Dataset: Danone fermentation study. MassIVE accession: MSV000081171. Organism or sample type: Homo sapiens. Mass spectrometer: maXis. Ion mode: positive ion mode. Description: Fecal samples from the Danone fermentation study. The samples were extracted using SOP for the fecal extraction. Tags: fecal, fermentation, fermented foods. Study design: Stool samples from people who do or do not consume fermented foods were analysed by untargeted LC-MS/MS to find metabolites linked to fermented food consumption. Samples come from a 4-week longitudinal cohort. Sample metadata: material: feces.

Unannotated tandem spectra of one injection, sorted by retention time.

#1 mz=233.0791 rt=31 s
| Mass | INTENSITY |
| :-: | :-: |
| 233.0767 | 1000 |
| 221.0669 | 53 |
| 216.0811 | 30 |
| 211.0692 | 62 |
| 209.0477 | 49 |
| 202.0527 | 38 |
| 197.0084 | 85 |
| 188.0949 | 36 |
| 169.0909 | 57 |
| 168.0927 | 42 |
| 158.0345 | 38 |
| 156.0671 | 62 |
| 143.1149 | 66 |
| 141.0963 | 60 |
| 128.9883 | 42 |
| 125.1007 | 38 |
| 124.9896 | 34 |
| 124.1111 | 30 |
| 105.0331 | 85 |
| 86.0956 | 106 |

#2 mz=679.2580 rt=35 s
| Mass | INTENSITY |
| :-: | :-: |
| 366.1400 | 222 |
| 365.1352 | 1000 |
| 338.1058 | 165 |
| 337.1037 | 379 |

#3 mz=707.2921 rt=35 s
| Mass | INTENSITY |
| :-: | :-: |
| 618.9860 | 62 |
| 603.4766 | 93 |
| 601.1414 | 80 |
| 591.1658 | 93 |
| 554.9140 | 108 |
| 506.9999 | 86 |
| 487.1070 | 105 |
| 481.0757 | 80 |
| 470.1102 | 59 |
| 469.0338 | 65 |
| 445.1088 | 56 |
| 444.3142 | 130 |
| 435.4792 | 99 |
| 408.0523 | 65 |
| 396.1118 | 86 |
| 387.0961 | 99 |
| 378.1356 | 65 |
| 368.9793 | 59 |
| 367.1349 | 74 |
| 366.1332 | 161 |
| 366.0686 | 71 |
| 365.1350 | 1000 |
| 365.0770 | 77 |
| 347.0160 | 68 |
| 338.0966 | 89 |
| 337.1063 | 120 |
| 295.0278 | 74 |
| 261.1102 | 74 |
| 252.0789 | 71 |
| 211.0881 | 89 |
| 207.0666 | 96 |
| 187.0127 | 56 |
| 178.0988 | 83 |
| 163.0641 | 59 |
| 157.0866 | 89 |
| 112.0735 | 56 |

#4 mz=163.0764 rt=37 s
| Mass | INTENSITY |
| :-: | :-: |
| 163.0769 | 1000 |
| 151.0549 | 38 |
| 148.0114 | 28 |
| 146.0606 | 39 |
| 145.0842 | 69 |
| 144.0934 | 29 |
| 141.0477 | 53 |
| 141.0307 | 33 |
| 140.0366 | 31 |
| 139.0551 | 42 |
| 135.0523 | 33 |
| 129.9698 | 28 |
| 127.0700 | 25 |
| 127.0407 | 31 |
| 122.0649 | 57 |
| 105.0336 | 557 |
| 99.0801 | 31 |
| 98.9836 | 32 |

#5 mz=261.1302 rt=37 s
| Mass | INTENSITY |
| :-: | :-: |
| 261.1315 | 1000 |
| 259.0991 | 46 |
| 244.0617 | 67 |
| 243.1315 | 127 |
| 241.0279 | 57 |
| 234.0495 | 67 |
| 231.0041 | 94 |
| 219.0317 | 92 |
| 217.0723 | 59 |
| 215.0582 | 100 |
| 213.9833 | 70 |
| 201.0902 | 54 |
| 200.0891 | 65 |
| 193.0417 | 67 |
| 181.0929 | 84 |
| 172.0244 | 57 |
| 171.0650 | 59 |
| 169.1293 | 67 |
| 168.0675 | 57 |
| 165.0485 | 59 |
| 157.0072 | 51 |
| 153.0492 | 70 |
| 149.0099 | 67 |
| 137.0939 | 54 |
| 127.0765 | 67 |
| 116.0728 | 54 |
| 105.0426 | 81 |
| 93.0696 | 59 |
| 84.0786 | 65 |
| 74.9731 | 43 |

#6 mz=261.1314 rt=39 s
| Mass | INTENSITY |
| :-: | :-: |
| 261.1311 | 1000 |
| 256.8822 | 61 |
| 249.9967 | 85 |
| 243.1366 | 142 |
| 241.1535 | 78 |
| 238.8470 | 61 |
| 236.9392 | 68 |
| 235.0228 | 88 |
| 233.0666 | 81 |
| 233.0310 | 58 |
| 231.0306 | 71 |
| 219.0514 | 81 |
| 217.0374 | 71 |
| 216.1510 | 75 |
| 204.0850 | 71 |
| 203.0255 | 64 |
| 202.0834 | 54 |
| 200.1191 | 81 |
| 197.1274 | 78 |
| 193.0116 | 54 |
| 192.0231 | 78 |
| 179.0665 | 112 |
| 174.0935 | 64 |
| 173.0476 | 139 |
| 166.1305 | 75 |
| 134.0186 | 81 |
| 132.0942 | 58 |
| 129.0540 | 95 |
| 125.0924 | 54 |
| 99.0478 | 75 |
| 98.0620 | 112 |
| 97.0641 | 75 |
| 83.0582 | 95 |

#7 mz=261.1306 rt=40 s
| Mass | INTENSITY |
| :-: | :-: |
| 251.0790 | 565 |
| 243.1349 | 667 |
| 242.0647 | 436 |
| 239.0448 | 975 |
| 225.9007 | 1000 |
| 215.0256 | 693 |
| 211.1498 | 565 |
| 209.0648 | 462 |
| 206.9895 | 565 |
| 191.0348 | 436 |
| 175.0574 | 436 |
| 174.7841 | 590 |
| 169.1224 | 821 |
| 167.0206 | 436 |
| 164.0248 | 410 |
| 163.0063 | 539 |
| 154.8512 | 436 |
| 134.0824 | 565 |
| 125.0261 | 641 |
| 102.0544 | 718 |
| 101.0584 | 615 |
| 87.0992 | 487 |

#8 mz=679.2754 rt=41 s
| Mass | INTENSITY |
| :-: | :-: |
| 367.1370 | 42 |
| 366.1415 | 223 |
| 365.1349 | 1000 |
| 338.1113 | 130 |
| 337.1044 | 568 |

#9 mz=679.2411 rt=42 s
| Mass | INTENSITY |
| :-: | :-: |
| 495.5872 | 35 |
| 367.1387 | 30 |
| 367.0807 | 36 |
| 366.1401 | 348 |
| 365.1370 | 1000 |
| 338.1084 | 113 |
| 337.1050 | 367 |

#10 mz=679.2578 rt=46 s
| Mass | INTENSITY |
| :-: | :-: |
| 556.6091 | 34 |
| 553.5082 | 33 |
| 367.1464 | 46 |
| 366.1423 | 178 |
| 365.1357 | 1000 |
| 338.1037 | 40 |
| 337.1059 | 352 |

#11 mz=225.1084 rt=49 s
| Mass | INTENSITY |
| :-: | :-: |
| 225.1076 | 1000 |
| 216.8875 | 56 |
| 208.2629 | 66 |
| 207.1082 | 133 |
| 207.0626 | 61 |
| 205.0346 | 43 |
| 202.0372 | 45 |
| 201.0838 | 66 |
| 196.1639 | 101 |
| 187.0672 | 59 |
| 181.0304 | 74 |
| 180.0653 | 120 |
| 178.0856 | 109 |
| 177.9758 | 59 |
| 174.0524 | 72 |
| 166.0613 | 80 |
| 153.0445 | 53 |
| 152.0711 | 56 |
| 150.9806 | 56 |
| 145.0522 | 64 |
| 137.0208 | 45 |
| 134.0304 | 53 |
| 126.0556 | 59 |
| 123.0831 | 51 |
| 121.0574 | 56 |
| 118.9226 | 66 |
| 107.0868 | 48 |
| 106.0145 | 74 |
| 105.0316 | 69 |

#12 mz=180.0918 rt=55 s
| Mass | INTENSITY |
| :-: | :-: |
| 180.0927 | 1000 |
| 173.0801 | 45 |
| 172.0852 | 47 |
| 171.0854 | 774 |
| 167.9579 | 32 |
| 162.0804 | 186 |
| 162.0522 | 41 |
| 151.8990 | 25 |
| 150.8856 | 29 |
| 148.9838 | 32 |
| 143.1056 | 130 |
| 142.0846 | 29 |
| 136.0726 | 31 |
| 127.0487 | 75 |
| 125.0923 | 122 |
| 125.0630 | 34 |
| 124.0478 | 34 |
| 113.0563 | 26 |
| 111.1297 | 42 |
| 109.0616 | 28 |
| 107.0818 | 35 |
| 93.0457 | 26 |
| 85.0630 | 67 |

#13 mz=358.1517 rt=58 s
| Mass | INTENSITY |
| :-: | :-: |
| 341.1656 | 88 |
| 341.1038 | 65 |
| 338.0687 | 107 |
| 311.0551 | 60 |
| 286.1312 | 112 |
| 278.0942 | 73 |
| 273.1338 | 75 |
| 271.1068 | 90 |
| 269.0749 | 70 |
| 263.0796 | 152 |
| 261.0616 | 80 |
| 257.0922 | 62 |
| 251.0376 | 57 |
| 246.0781 | 65 |
| 245.0692 | 333 |
| 243.1818 | 65 |
| 242.1479 | 100 |
| 235.0932 | 75 |
| 234.0544 | 57 |
| 219.0200 | 80 |
| 217.0743 | 167 |
| 215.0198 | 80 |
| 199.0626 | 100 |
| 196.9314 | 60 |
| 183.0928 | 102 |
| 178.9742 | 62 |
| 172.9514 | 57 |
| 171.0858 | 78 |
| 169.0511 | 60 |
| 164.0819 | 70 |
| 163.0750 | 1000 |
| 156.9940 | 62 |
| 149.0570 | 78 |
| 144.0656 | 85 |
| 105.0331 | 198 |
| 95.0511 | 80 |

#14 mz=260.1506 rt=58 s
| Mass | INTENSITY |
| :-: | :-: |
| 244.0422 | 58 |
| 243.0314 | 133 |
| 241.0956 | 48 |
| 237.0523 | 40 |
| 219.0854 | 36 |
| 217.0820 | 175 |
| 199.0617 | 115 |
| 196.0776 | 48 |
| 195.0692 | 51 |
| 193.0732 | 46 |
| 192.0625 | 39 |
| 191.0605 | 60 |
| 189.1348 | 48 |
| 188.0904 | 43 |
| 181.0919 | 98 |
| 180.0927 | 1000 |
| 178.8496 | 36 |
| 171.9742 | 35 |
| 171.0863 | 464 |
| 164.0339 | 46 |
| 162.0737 | 62 |
| 159.0693 | 37 |
| 153.0787 | 48 |
| 150.0915 | 36 |
| 144.9467 | 42 |
| 144.0579 | 36 |
| 143.1063 | 378 |
| 137.0925 | 36 |
| 129.0111 | 39 |
| 125.0926 | 134 |
| 119.0816 | 36 |
| 119.0561 | 53 |
| 107.0481 | 40 |
| 99.0789 | 35 |
| 89.0590 | 50 |
| 83.0542 | 53 |

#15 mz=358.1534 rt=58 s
| Mass | INTENSITY |
| :-: | :-: |
| 343.1905 | 56 |
| 342.1654 | 56 |
| 339.1128 | 47 |
| 339.0826 | 47 |
| 339.0481 | 60 |
| 310.1794 | 53 |
| 301.0740 | 51 |
| 268.0852 | 47 |
| 263.0788 | 87 |
| 253.0181 | 49 |
| 245.0728 | 56 |
| 242.8940 | 45 |
| 238.1301 | 51 |
| 234.9011 | 56 |
| 226.9800 | 51 |
| 226.0684 | 58 |
| 223.0106 | 58 |
| 221.1041 | 47 |
| 219.0417 | 65 |
| 217.0751 | 163 |
| 207.0674 | 62 |
| 205.1568 | 60 |
| 205.0790 | 73 |
| 197.0741 | 76 |
| 197.0203 | 49 |
| 184.0987 | 73 |
| 183.0917 | 82 |
| 165.0910 | 49 |
| 164.0789 | 118 |
| 163.0749 | 1000 |
| 149.0601 | 151 |
| 143.1035 | 60 |
| 140.0461 | 67 |
| 115.0759 | 67 |
| 105.0330 | 203 |
| 85.0636 | 78 |

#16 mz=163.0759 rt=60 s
| Mass | INTENSITY |
| :-: | :-: |
| 163.0768 | 1000 |
| 160.0751 | 97 |
| 144.0461 | 69 |
| 117.0558 | 133 |
| 105.0350 | 517 |
| 85.0640 | 50 |
| 84.9637 | 111 |
| 81.0703 | 67 |

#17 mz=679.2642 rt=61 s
| Mass | INTENSITY |
| :-: | :-: |
| 512.7371 | 34 |
| 488.9867 | 40 |
| 366.1416 | 349 |
| 366.0670 | 53 |
| 365.1364 | 1000 |
| 365.0951 | 80 |
| 365.0092 | 35 |
| 350.9563 | 34 |
| 338.1106 | 101 |
| 337.1024 | 596 |
| 276.0210 | 33 |

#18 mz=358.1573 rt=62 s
| Mass | INTENSITY |
| :-: | :-: |
| 356.1919 | 64 |
| 356.0985 | 93 |
| 341.1618 | 84 |
| 307.1547 | 84 |
| 297.2282 | 96 |
| 284.1432 | 109 |
| 283.2572 | 64 |
| 276.7959 | 122 |
| 267.0651 | 71 |
| 263.0803 | 174 |
| 261.1071 | 74 |
| 260.1273 | 71 |
| 246.1620 | 68 |
| 246.0779 | 170 |
| 245.0718 | 338 |
| 244.0459 | 96 |
| 242.9979 | 106 |
| 235.0896 | 122 |
| 231.0797 | 77 |
| 225.1673 | 100 |
| 218.0753 | 199 |
| 217.0753 | 235 |
| 215.0314 | 177 |
| 199.0570 | 80 |
| 197.0817 | 119 |
| 197.0093 | 96 |
| 183.0917 | 209 |
| 179.0725 | 84 |
| 174.0264 | 64 |
| 166.0901 | 84 |
| 164.0813 | 116 |
| 164.0582 | 100 |
| 163.0758 | 1000 |
| 124.0531 | 80 |
| 122.1062 | 87 |
| 105.0347 | 238 |

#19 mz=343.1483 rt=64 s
| Mass | INTENSITY |
| :-: | :-: |
| 195.1736 | 35 |
| 184.1036 | 38 |
| 183.0977 | 335 |
| 181.1451 | 32 |
| 181.0754 | 35 |
| 164.0866 | 43 |
| 163.0763 | 1000 |
| 105.0331 | 249 |

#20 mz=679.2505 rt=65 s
| Mass | INTENSITY |
| :-: | :-: |
| 366.1343 | 106 |
| 365.1383 | 1000 |
| 338.1053 | 71 |
| 337.1057 | 394 |

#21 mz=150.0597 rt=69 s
| Mass | INTENSITY |
| :-: | :-: |
| 150.0626 | 607 |
| 146.0265 | 54 |
| 145.0244 | 69 |
| 141.9767 | 75 |
| 135.0482 | 42 |
| 132.0052 | 138 |
| 117.0384 | 54 |
| 110.0091 | 121 |
| 106.0340 | 86 |
| 105.0321 | 1000 |
| 89.0595 | 48 |
| 84.9609 | 52 |
| 77.0387 | 42 |

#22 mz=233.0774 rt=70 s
| Mass | INTENSITY |
| :-: | :-: |
| 233.0802 | 1000 |
| 228.9666 | 39 |
| 215.0229 | 36 |
| 197.0178 | 31 |
| 187.0744 | 51 |
| 185.1147 | 44 |
| 181.0311 | 28 |
| 179.1068 | 38 |
| 165.1005 | 54 |
| 163.0736 | 52 |
| 163.0209 | 39 |
| 162.0883 | 33 |
| 161.0564 | 39 |
| 160.9908 | 44 |
| 145.9580 | 41 |
| 141.0130 | 39 |
| 133.0169 | 30 |
| 125.0574 | 34 |
| 106.0505 | 34 |
| 106.0345 | 36 |
| 105.0331 | 111 |
| 77.0355 | 41 |

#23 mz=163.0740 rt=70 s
| Mass | INTENSITY |
| :-: | :-: |
| 163.0757 | 1000 |
| 144.9978 | 62 |
| 105.0317 | 470 |
| 105.0115 | 62 |
| 77.0365 | 69 |

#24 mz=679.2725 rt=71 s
| Mass | INTENSITY |
| :-: | :-: |
| 563.0471 | 34 |
| 506.9496 | 41 |
| 470.8440 | 38 |
| 446.2285 | 33 |
| 367.1479 | 103 |
| 366.1404 | 205 |
| 365.1382 | 1000 |
| 339.0709 | 31 |
| 338.1062 | 232 |
| 337.1037 | 943 |
| 307.0835 | 33 |

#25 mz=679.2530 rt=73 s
| Mass | INTENSITY |
| :-: | :-: |
| 622.1878 | 33 |
| 367.1453 | 59 |
| 366.1386 | 192 |
| 365.1359 | 1000 |
| 365.0878 | 36 |
| 365.0547 | 35 |
| 338.1092 | 165 |
| 337.1046 | 638 |
| 163.0804 | 50 |

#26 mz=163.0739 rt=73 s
| Mass | INTENSITY |
| :-: | :-: |
| 163.0748 | 1000 |
| 143.0490 | 98 |
| 139.1198 | 75 |
| 128.9388 | 85 |
| 108.0350 | 144 |
| 105.0695 | 59 |
| 105.0333 | 964 |
| 91.0527 | 75 |

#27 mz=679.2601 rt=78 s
| Mass | INTENSITY |
| :-: | :-: |
| 367.1491 | 42 |
| 366.1383 | 218 |
| 365.1346 | 1000 |
| 338.1069 | 88 |
| 337.1050 | 537 |
| 337.0480 | 46 |

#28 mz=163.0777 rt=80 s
| Mass | INTENSITY |
| :-: | :-: |
| 163.0751 | 1000 |
| 153.0454 | 63 |
| 151.0768 | 56 |
| 147.0695 | 67 |
| 109.1001 | 69 |
| 106.0363 | 63 |
| 105.0314 | 472 |
| 91.0514 | 33 |
| 83.0483 | 54 |
| 75.0450 | 100 |

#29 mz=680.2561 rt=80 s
| Mass | INTENSITY |
| :-: | :-: |
| 367.1317 | 51 |
| 366.1394 | 238 |
| 365.1365 | 1000 |
| 338.1089 | 80 |
| 337.1039 | 627 |
| 296.0987 | 30 |
| 291.0963 | 31 |

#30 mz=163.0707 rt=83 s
| Mass | INTENSITY |
| :-: | :-: |
| 163.0745 | 929 |
| 161.0671 | 100 |
| 146.0593 | 74 |
| 145.0480 | 84 |
| 139.9807 | 64 |
| 130.0453 | 93 |
| 105.0329 | 1000 |
| 95.0465 | 90 |
| 81.0337 | 64 |
| 78.0399 | 64 |
